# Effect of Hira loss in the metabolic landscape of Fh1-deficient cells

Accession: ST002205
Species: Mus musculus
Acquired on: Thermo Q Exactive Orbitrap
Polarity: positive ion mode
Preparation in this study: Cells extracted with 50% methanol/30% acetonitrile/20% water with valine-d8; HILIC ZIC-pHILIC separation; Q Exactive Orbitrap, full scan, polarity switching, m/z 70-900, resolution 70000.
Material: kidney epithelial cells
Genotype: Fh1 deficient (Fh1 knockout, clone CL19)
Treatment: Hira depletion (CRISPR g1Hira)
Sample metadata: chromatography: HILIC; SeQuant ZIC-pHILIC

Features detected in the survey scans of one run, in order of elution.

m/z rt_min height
212.117 0.12 2.3e5
98.983 0.14 2.4e5
79.021 0.30 1.7e6
212.117 0.30 2.7e5
90.091 0.40 1.7e6
79.021 0.40 1.7e6
98.983 0.40 4.2e5
210.197 0.40 2.6e5
88.076 0.48 1.6e6
79.021 0.48 1.5e6
79.021 0.54 1.7e6
212.112 0.56 2.2e5
90.091 0.62 2.2e6
102.068 0.62 2.3e5
461.138 0.69 3.8e5
98.983 0.75 2.5e5
212.117 0.81 2.4e5
212.112 0.81 2.4e5
213.094 0.83 7.8e5
118.086 0.91 6.4e5
90.091 0.95 2.1e6
79.021 0.95 2.0e6
90.091 1.01 1.9e6
88.076 1.01 1.8e6
656.251 1.01 8.3e5
315.158 1.03 1.2e6
250.051 1.03 1.0e6
291.101 1.03 3.5e5
275.103 1.03 2.6e5
120.065 1.03 2.6e5
128.082 1.03 2.5e5
212.087 1.07 1.1e6
446.167 1.09 5.7e5
405.199 1.09 4.7e5
212.111 1.20 3.0e5
486.280 1.20 2.2e5
218.102 1.20 2.1e5
422.184 1.22 4.2e5
505.221 1.22 3.4e5
396.168 1.22 3.1e5
105.074 1.22 2.4e5
280.121 1.22 2.1e5
762.528 1.24 1.6e6
838.557 1.24 1.1e6
492.323 1.24 1.1e6
812.542 1.24 1.1e6
520.354 1.24 1.0e6
339.289 1.24 9.8e5
385.273 1.24 7.9e5
810.525 1.24 7.3e5
311.257 1.24 6.5e5
836.542 1.24 5.9e5
814.556 1.24 5.9e5
577.518 1.24 5.7e5
610.540 1.24 5.7e5
884.542 1.24 5.4e5
337.273 1.24 4.4e5
887.560 1.24 3.8e5
506.205 1.24 3.3e5
852.558 1.24 3.2e5
387.289 1.24 2.2e5
788.542 1.26 1.1e6
876.556 1.26 8.8e5
658.539 1.26 7.7e5
878.572 1.26 7.4e5
734.496 1.26 5.8e5
84.508 1.26 5.4e5
627.534 1.26 5.0e5
880.586 1.26 4.7e5
634.539 1.26 4.1e5
660.554 1.26 3.7e5
784.510 1.26 3.2e5
538.519 1.26 2.9e5
81.393 1.28 2.0e6
618.399 1.28 1.1e6
464.373 1.28 1.0e6
680.479 1.28 9.6e5
84.395 1.28 7.7e5
760.511 1.28 6.1e5
663.452 1.28 5.3e5
785.508 1.28 4.7e5
656.525 1.28 4.0e5
612.182 1.28 3.7e5
755.495 1.28 2.8e5
808.514 1.28 2.6e5
722.510 1.30 2.2e6
740.521 1.30 2.2e6
97.819 1.30 1.6e6
764.521 1.30 1.5e6
167.034 1.30 1.4e6
675.438 1.30 1.2e6
816.589 1.30 1.2e6
774.541 1.30 1.2e6
121.028 1.30 1.1e6
717.525 1.30 1.0e6
653.426 1.30 8.8e5
778.573 1.30 8.8e5
830.569 1.30 8.0e5
776.555 1.30 7.7e5
741.478 1.30 7.5e5
743.540 1.30 7.3e5
792.553 1.30 6.5e5
854.571 1.30 6.3e5
78.279 1.30 6.1e5
609.400 1.30 5.8e5
728.556 1.30 5.7e5
856.583 1.30 5.5e5
858.597 1.30 5.2e5
71.086 1.30 5.0e5
89.617 1.30 4.7e5
726.505 1.30 4.5e5
460.414 1.30 4.0e5
787.526 1.30 3.9e5
98.070 1.30 3.7e5
664.457 1.30 3.7e5
87.062 1.30 3.7e5
755.575 1.30 3.5e5
109.084 1.30 3.1e5
690.457 1.30 2.9e5
764.557 1.32 2.2e6
798.592 1.32 1.8e6
738.505 1.32 1.1e6
794.567 1.32 1.0e6
494.347 1.32 1.0e6
634.451 1.32 9.6e5
425.362 1.32 9.4e5
697.452 1.32 9.3e5
113.132 1.32 8.2e5
71.085 1.32 8.1e5
678.476 1.32 7.4e5
719.466 1.32 7.2e5
81.281 1.32 7.1e5
71.084 1.32 7.0e5
261.148 1.32 6.9e5
449.337 1.32 6.2e5
860.613 1.32 5.7e5
536.504 1.32 5.3e5
714.505 1.32 4.9e5
413.266 1.32 4.4e5
824.614 1.32 3.6e5
478.352 1.32 3.6e5
821.587 1.32 3.0e5
502.373 1.34 2.1e6
590.426 1.34 1.5e6
280.162 1.34 9.4e5
733.485 1.34 6.6e5
631.413 1.34 5.5e5
700.526 1.34 4.4e5
790.536 1.34 4.1e5
89.729 1.34 2.1e5
818.602 1.36 2.4e6
81.170 1.36 2.2e6
770.566 1.36 2.0e6
820.618 1.36 2.0e6
716.522 1.36 1.8e6
740.557 1.36 1.8e6
546.399 1.36 1.7e6
414.320 1.36 1.6e6
796.582 1.36 1.4e6
676.490 1.36 1.2e6
714.542 1.36 1.0e6
86.951 1.36 8.8e5
688.526 1.36 8.7e5
189.640 1.36 8.5e5
752.520 1.36 8.1e5
84.060 1.36 6.9e5
81.169 1.36 5.6e5
688.490 1.36 5.5e5
78.503 1.36 5.4e5
90.065 1.36 5.3e5
763.993 1.36 4.9e5
183.387 1.36 4.8e5
87.286 1.36 4.6e5
674.509 1.36 4.3e5
86.727 1.36 4.2e5
182.633 1.36 4.1e5
422.384 1.36 4.1e5
89.953 1.36 4.0e5
189.891 1.36 3.9e5
79.840 1.36 3.7e5
779.575 1.36 3.3e5
783.606 1.36 2.9e5
190.395 1.36 2.5e5
468.389 1.36 2.2e5
81.505 1.38 2.1e6
84.396 1.38 1.9e6
87.399 1.38 1.9e6
752.556 1.38 1.7e6
650.395 1.38 1.6e6
84.620 1.38 1.5e6
692.522 1.38 1.2e6
742.536 1.38 1.2e6
672.408 1.38 1.2e6
183.136 1.38 1.1e6
694.421 1.38 1.1e6
765.561 1.38 1.1e6
78.279 1.38 1.0e6
690.506 1.38 9.4e5
89.842 1.38 8.7e5
650.438 1.38 8.5e5
